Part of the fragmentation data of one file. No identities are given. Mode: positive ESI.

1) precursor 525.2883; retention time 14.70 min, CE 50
525.2880: 100

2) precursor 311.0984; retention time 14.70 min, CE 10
311.0980: 100; 283.1728: 1; 265.1581: 1; 178.2263: 1; 130.0500: 1

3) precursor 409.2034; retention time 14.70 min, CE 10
409.2034: 100; 233.1164: 1; 233.0789: 1; 199.1322: 1; 189.1021: 1; 181.1217: 1; 155.1062: 1

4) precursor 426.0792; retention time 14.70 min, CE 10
426.0784: 100; 424.4970: 2; 387.3716: 2; 346.1230: 2; 346.0346: 2; 328.1339: 3; 328.1112: 67; 328.0768: 2; 310.0083: 4; 203.2249: 2; 178.2280: 4; 146.1651: 2; 76.0311: 2

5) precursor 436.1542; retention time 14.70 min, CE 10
436.1548: 15; 315.1341: 100; 260.1287: 3

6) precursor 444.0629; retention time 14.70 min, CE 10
439.0578: 56; 434.7941: 3; 429.1509: 3; 421.0474: 100; 403.0375: 7; 381.2126: 4; 359.0989: 3; 341.0905: 11; 255.9986: 3; 200.1687: 3; 199.9816: 3; 158.9332: 3; 72.0391: 3; 56.0061: 3

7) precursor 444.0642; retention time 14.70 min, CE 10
444.0643: 3; 439.0582: 54; 435.0648: 3; 427.2183: 4; 421.0479: 100; 409.2097: 2; 403.0374: 10; 381.2125: 5; 359.1011: 3; 351.2025: 2; 341.0905: 12; 323.0810: 2; 255.9588: 2; 178.2272: 2

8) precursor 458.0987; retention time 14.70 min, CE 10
458.0980: 55; 383.1624: 15; 382.1596: 3; 381.1562: 3; 337.0780: 100; 282.1701: 2; 196.0806: 3; 195.0766: 3; 189.0404: 5; 158.8791: 2

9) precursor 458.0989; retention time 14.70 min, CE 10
458.0971: 62; 417.0698: 5; 383.1625: 19; 382.1591: 7; 337.0778: 100; 327.8429: 5; 301.1917: 5; 282.1690: 5; 273.7297: 5; 252.7547: 5; 195.0765: 9; 178.2287: 10; 148.0720: 5; 114.0659: 5

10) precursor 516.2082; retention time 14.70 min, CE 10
516.2086: 100; 511.8189: 2; 376.4449: 2; 354.1617: 2; 340.1868: 2; 326.1239: 2; 296.1731: 2; 278.8799: 1; 186.1625: 2; 183.1591: 2; 176.9453: 2; 94.9839: 2

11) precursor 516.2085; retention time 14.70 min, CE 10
516.2089: 100; 512.5338: 3; 510.0304: 3; 451.4958: 3; 373.3446: 3; 340.1755: 3; 284.9529: 3; 222.1333: 2; 179.0453: 3; 148.9136: 3; 140.0691: 3; 122.9292: 2; 104.9498: 3; 99.8937: 2

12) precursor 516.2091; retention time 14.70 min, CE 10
516.2089: 100; 469.6891: 2; 466.4823: 2; 422.4731: 2; 397.7694: 2; 394.8631: 2; 383.0682: 2; 340.1770: 2; 269.1863: 2; 190.0288: 1; 174.8067: 2; 162.2044: 2; 78.1007: 2; 66.9499: 2

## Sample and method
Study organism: Homo sapiens
Data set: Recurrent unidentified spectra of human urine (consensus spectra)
